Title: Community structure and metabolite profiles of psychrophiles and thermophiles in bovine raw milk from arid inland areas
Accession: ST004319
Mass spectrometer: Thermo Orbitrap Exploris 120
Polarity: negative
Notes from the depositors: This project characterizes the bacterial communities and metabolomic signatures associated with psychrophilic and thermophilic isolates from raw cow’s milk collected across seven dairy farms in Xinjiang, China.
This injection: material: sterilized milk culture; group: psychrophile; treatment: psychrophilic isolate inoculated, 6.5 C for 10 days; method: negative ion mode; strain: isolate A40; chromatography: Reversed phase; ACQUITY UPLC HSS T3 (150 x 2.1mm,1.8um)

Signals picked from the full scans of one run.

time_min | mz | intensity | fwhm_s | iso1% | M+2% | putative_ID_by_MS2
6.88 | 736.525 | 2.3e5 | 21 | - | - |
6.88 | 572.438 | 2.2e5 | 2 | - | - |
6.88 | 837.485 | 3.1e5 | 2 | 54 | - |
6.89 | 602.449 | 1.8e6 | 3 | 38 | 8 |
6.89 | 299.203 | 1.0e6 | 2 | 26 | - |
6.89 | 631.479 | 4.9e5 | 2 | 39 | - |
6.89 | 223.029 | 4.6e5 | 3 | - | - |
6.89 | 395.191 | 3.4e5 | 2 | - | - |
6.89 | 369.339 | 2.7e5 | 14 | - | - |
6.89 | 377.306 | 2.5e5 | 2 | - | - |
6.89 | 379.193 | 2.1e5 | 5 | - | - |
6.89 | 239.061 | 6.4e5 | 3 | - | - |
6.89 | 297.048 | 3.7e5 | 2 | - | - |
6.89 | 646.476 | 3.2e5 | 5 | - | - |
6.89 | 295.265 | 2.5e5 | 6 | - | - |
6.90 | 493.338 | 5.7e6 | 2 | 34 | 7 |
6.90 | 669.453 | 6.3e5 | 26 | - | - | PA 34:3, C37H67O8P [M-H]-
6.90 | 693.475 | 2.6e5 | 18 | - | - |
6.90 | 621.463 | 2.3e5 | 4 | - | - |
6.91 | 505.335 | 2.1e5 | 6 | - | - |
6.91 | 722.976 | 5.2e5 | 17 | - | - |
6.92 | 117.929 | 3.5e6 | 3 | - | - |
6.92 | 632.459 | 7.1e5 | 3 | 40 | - |
6.92 | 620.459 | 5.9e5 | 4 | - | - |
6.92 | 405.305 | 5.4e5 | 35 | 30 | - |
6.92 | 698.597 | 5.1e5 | 25 | - | - |
6.92 | 575.474 | 3.4e5 | 17 | 44 | - |
6.92 | 549.860 | 2.4e5 | 18 | - | - |
6.92 | 640.204 | 2.1e5 | 42 | - | - |
6.92 | 439.214 | 1.5e6 | 3 | 31 | - | C26H31O6-
6.92 | 861.552 | 3.6e5 | 19 | - | - |
6.92 | 333.051 | 2.1e5 | 45 | - | - |
6.93 | 588.433 | 7.9e6 | 2 | 36 | 7 | C32H62NO6S-
6.93 | 755.558 | 3.0e5 | 26 | - | - |
6.93 | 591.468 | 2.6e5 | 4 | - | - |
6.93 | 580.367 | 2.3e5 | 17 | 86 | - |
6.94 | 297.245 | 1.2e6 | 3 | 27 | - | C18H33O3-
6.94 | 702.518 | 4.3e5 | 34 | 26 | - |
6.94 | 698.488 | 2.7e5 | 16 | - | - |
6.94 | 670.457 | 2.5e5 | 23 | - | - |
6.94 | 377.306 | 2.3e5 | 2 | - | - |
6.94 | 505.395 | 2.9e7 | 2 | 33 | 5 |
6.94 | 117.929 | 3.7e6 | 1 | - | - |
6.94 | 616.464 | 1.7e6 | 3 | 38 | 10 |
6.94 | 605.322 | 4.1e5 | 2 | - | - |
6.94 | 700.503 | 3.6e5 | 17 | - | - |
6.94 | 116.923 | 2.4e5 | 9 | - | - |
6.94 | 681.455 | 2.3e5 | 2 | - | - |
6.94 | 487.345 | 2.2e5 | 2 | - | - |
6.95 | 503.379 | 1.3e6 | 2 | 35 | - |
6.95 | 628.464 | 6.0e5 | 2 | 46 | - |
6.95 | 723.983 | 4.6e5 | 17 | 44 | 26 |
6.95 | 696.472 | 4.1e5 | 23 | - | - |
6.95 | 508.394 | 3.9e5 | 2 | - | - |
6.95 | 409.246 | 3.6e5 | 27 | - | - |
6.95 | 375.259 | 2.7e5 | 14 | - | - |
6.95 | 740.483 | 2.6e5 | 14 | - | - |
6.95 | 729.539 | 2.5e5 | 19 | - | - |
6.95 | 629.521 | 2.5e5 | 2 | 52 | - |
6.95 | 712.491 | 2.2e5 | 14 | - | - |
6.95 | 325.218 | 2.1e5 | 4 | - | - |
6.95 | 507.354 | 2.4e5 | 3 | - | - |
6.95 | 734.574 | 2.2e5 | 21 | - | - |
6.96 | 423.219 | 1.3e6 | 3 | 29 | - | C26H31O5-
6.96 | 676.503 | 4.7e5 | 34 | - | - |
6.96 | 116.924 | 2.5e5 | 3 | - | - |
6.96 | 691.460 | 2.8e5 | 18 | - | - |
6.96 | 504.402 | 2.6e5 | 5 | - | - |
6.97 | 475.345 | 2.4e5 | 6 | - | - |
6.97 | 495.353 | 3.4e6 | 2 | 35 | 6 |
6.97 | 604.464 | 3.4e6 | 5 | 34 | 9 |
6.97 | 747.521 | 6.8e5 | 33 | - | - | PG 34:1, C40H77O10P [M-H]-
6.97 | 723.478 | 5.4e5 | 16 | - | - |
6.97 | 929.611 | 3.3e5 | 38 | - | - |
6.97 | 699.170 | 2.4e5 | 41 | - | - |
6.97 | 331.269 | 2.3e5 | 7 | - | - |
6.98 | 337.189 | 2.2e6 | 3 | 21 | - |
6.98 | 600.433 | 1.1e6 | 3 | 31 | - |
6.98 | 291.183 | 8.5e5 | 3 | 16 | - |
6.98 | 503.398 | 6.4e5 | 6 | - | - |
6.98 | 658.476 | 2.2e5 | 2 | - | - |
6.98 | 287.045 | 2.1e5 | 28 | - | - |
6.99 | 708.475 | 7.3e5 | 2 | 38 | - |
6.99 | 519.374 | 6.2e5 | 2 | 31 | - |
6.99 | 885.555 | 4.0e5 | 21 | - | - |
6.99 | 665.470 | 1.2e6 | 2 | 32 | - |
6.99 | 572.438 | 1.2e6 | 3 | 32 | - |
6.99 | 697.484 | 5.7e5 | 26 | - | - |
6.99 | 648.472 | 5.3e5 | 24 | - | - |
6.99 | 539.380 | 3.1e5 | 2 | - | - |
6.99 | 775.547 | 2.5e5 | 35 | - | - |
7.00 | 833.524 | 3.7e5 | 26 | - | - |
7.00 | 377.242 | 3.0e5 | 11 | - | - |
7.00 | 116.924 | 3.0e5 | 4 | - | - |
7.00 | 587.510 | 2.5e5 | 40 | - | - |
7.01 | 625.416 | 1.9e6 | 2 | 37 | 11 |
7.01 | 624.433 | 4.1e5 | 3 | - | - |
7.01 | 629.387 | 3.8e5 | 7 | - | - |
7.01 | 634.475 | 1.1e6 | 3 | 53 | - |
7.02 | 323.155 | 2.0e6 | 3 | 19 | 10 |
7.02 | 580.342 | 8.3e5 | 2 | 30 | - |
7.02 | 397.203 | 5.1e5 | 7 | 28 | - |
7.02 | 590.448 | 1.4e7 | 2 | 34 | 8 |
7.02 | 642.480 | 8.7e5 | 5 | 48 | - |
7.02 | 690.374 | 3.7e5 | 3 | 36 | - |
7.04 | 584.438 | 4.1e5 | 2 | 39 | - |
7.04 | 821.371 | 2.5e5 | 32 | - | - |
7.04 | 762.540 | 2.5e5 | 32 | - | - |
7.05 | 451.275 | 1.4e6 | 5 | 29 | 13 |
7.05 | 717.474 | 6.4e5 | 15 | - | - |
7.05 | 646.475 | 5.1e5 | 3 | - | - |
7.05 | 497.281 | 4.8e5 | 4 | - | - |
7.05 | 455.268 | 3.1e5 | 3 | - | - |
7.05 | 722.492 | 2.0e6 | 2 | 44 | 21 |
7.05 | 605.409 | 4.7e5 | 4 | - | - |
7.06 | 114.935 | 2.3e6 | 12 | - | - |
7.06 | 545.330 | 3.0e5 | 10 | - | - |
7.07 | 529.283 | 3.5e6 | 2 | 33 | 8 |
7.07 | 614.448 | 9.6e5 | 2 | 36 | - |
7.07 | 447.066 | 4.7e5 | 4 | 36 | 34 |
7.07 | 519.255 | 2.4e5 | 3 | - | - |
7.07 | 602.449 | 4.5e6 | 4 | 41 | - |
7.07 | 630.480 | 1.9e6 | 6 | 41 | 14 |
7.07 | 118.927 | 1.4e6 | 12 | - | - |
7.07 | 373.261 | 3.0e5 | 3 | - | - |
7.07 | 873.579 | 2.4e5 | 15 | - | - |
7.07 | 906.547 | 2.2e5 | 10 | - | - |
7.08 | 301.218 | 3.8e6 | 3 | 20 | - |
7.08 | 633.495 | 5.7e5 | 2 | 32 | - |
7.08 | 493.071 | 2.3e5 | 2 | - | - |
7.08 | 771.528 | 2.2e5 | 19 | - | - |
7.08 | 369.244 | 2.2e6 | 3 | 27 | - | C24H33O3-
7.08 | 816.452 | 2.5e5 | 12 | - | - |
7.09 | 718.477 | 3.0e5 | 15 | - | - |
7.09 | 574.453 | 6.3e6 | 3 | 35 | 6 |
7.09 | 723.479 | 4.2e5 | 11 | - | - |
7.09 | 576.431 | 3.7e5 | 2 | - | - |
7.09 | 674.378 | 2.3e5 | 2 | - | - |
7.10 | 381.208 | 1.4e6 | 8 | 36 | - | C24H29O4-
7.10 | 718.405 | 4.3e5 | 3 | 54 | - |
7.10 | 618.480 | 1.5e7 | 3 | 39 | 9 |
7.10 | 604.465 | 3.7e6 | 2 | 36 | 7 |
7.10 | 719.490 | 1.1e6 | 30 | - | - | PG 32:1, C38H73O10P [M-H]-
7.10 | 916.714 | 2.3e5 | 41 | - | - |
7.10 | 717.419 | 2.2e5 | 3 | - | - |
7.10 | 763.404 | 2.2e5 | 10 | - | - |
7.11 | 769.579 | 2.5e5 | 6 | - | - |
7.11 | 628.464 | 2.1e5 | 4 | - | - |
7.11 | 588.432 | 3.7e5 | 2 | - | - |
7.11 | 886.756 | 3.0e5 | 11 | - | - |
7.12 | 434.048 | 5.4e6 | 5 | 25 | 63 |
7.12 | 591.432 | 2.3e6 | 2 | 33 | - |
7.12 | 584.438 | 2.5e5 | 3 | - | - |
7.13 | 600.469 | 6.0e5 | 3 | 27 | - |
7.13 | 438.041 | 5.2e5 | 5 | 45 | - |
7.13 | 736.507 | 4.4e5 | 2 | - | - |
7.13 | 598.508 | 2.2e5 | 25 | - | - |
7.13 | 812.344 | 2.2e5 | 7 | - | - |
7.13 | 116.924 | 4.2e5 | 9 | - | - |
7.14 | 586.453 | 4.7e6 | 3 | 37 | 8 |
7.14 | 118.927 | 1.6e6 | 4 | - | - |
7.14 | 598.454 | 3.7e5 | 2 | - | - |
7.15 | 695.501 | 2.8e5 | 5 | - | - |
7.15 | 423.328 | 1.1e7 | 5 | 32 | 5 | C29H43O2-
7.15 | 648.493 | 3.0e5 | 2 | - | - |
7.15 | 573.422 | 2.5e5 | 3 | - | - |
7.15 | 589.489 | 2.2e5 | 14 | - | - |
7.15 | 396.394 | 2.4e5 | 10 | - | - |
7.16 | 656.495 | 2.8e5 | 3 | - | - |
7.16 | 767.430 | 2.4e5 | 5 | - | - |
7.16 | 433.337 | 6.2e5 | 2 | 30 | - |
7.16 | 299.260 | 3.8e5 | 6 | - | - |
7.16 | 239.203 | 3.4e5 | 3 | - | - |
7.17 | 439.214 | 3.3e5 | 3 | - | - |
7.18 | 644.496 | 1.3e6 | 4 | 41 | - |
7.18 | 295.265 | 5.9e5 | 6 | - | - |
7.18 | 616.464 | 5.0e6 | 2 | 37 | - |
7.18 | 277.218 | 1.5e6 | 6 | 20 | - | C18H29O2-
7.18 | 842.512 | 4.7e5 | 2 | 61 | - |
7.18 | 609.495 | 4.6e5 | 2 | 36 | - |
7.19 | 533.427 | 3.9e6 | 3 | 34 | 6 |
7.19 | 660.491 | 1.9e6 | 3 | 40 | 8 |
7.19 | 815.502 | 1.0e6 | 2 | 44 | 16 |
7.19 | 531.411 | 6.6e5 | 2 | 48 | - |
7.19 | 373.261 | 6.2e5 | 3 | - | - |
7.19 | 700.417 | 2.2e5 | 16 | - | - |
7.20 | 118.927 | 1.8e6 | 2 | - | - |
7.21 | 114.935 | 3.0e6 | 6 | - | - |
7.21 | 325.218 | 2.7e6 | 2 | 27 | - |
7.21 | 561.225 | 4.2e5 | 39 | - | - |
7.21 | 437.199 | 2.2e5 | 4 | - | - |
7.21 | 388.295 | 3.3e5 | 6 | - | - |
7.22 | 598.454 | 4.6e5 | 2 | 39 | - |
7.22 | 625.417 | 1.4e6 | 2 | 40 | - |
7.22 | 377.306 | 2.6e5 | 10 | - | - |
7.22 | 679.488 | 2.3e5 | 2 | - | - |
7.22 | 724.613 | 2.1e5 | 14 | - | - |
7.23 | 630.480 | 1.1e6 | 4 | 39 | - |
7.23 | 387.292 | 9.0e5 | 7 | - | - |
7.23 | 527.183 | 7.3e5 | 27 | - | - |
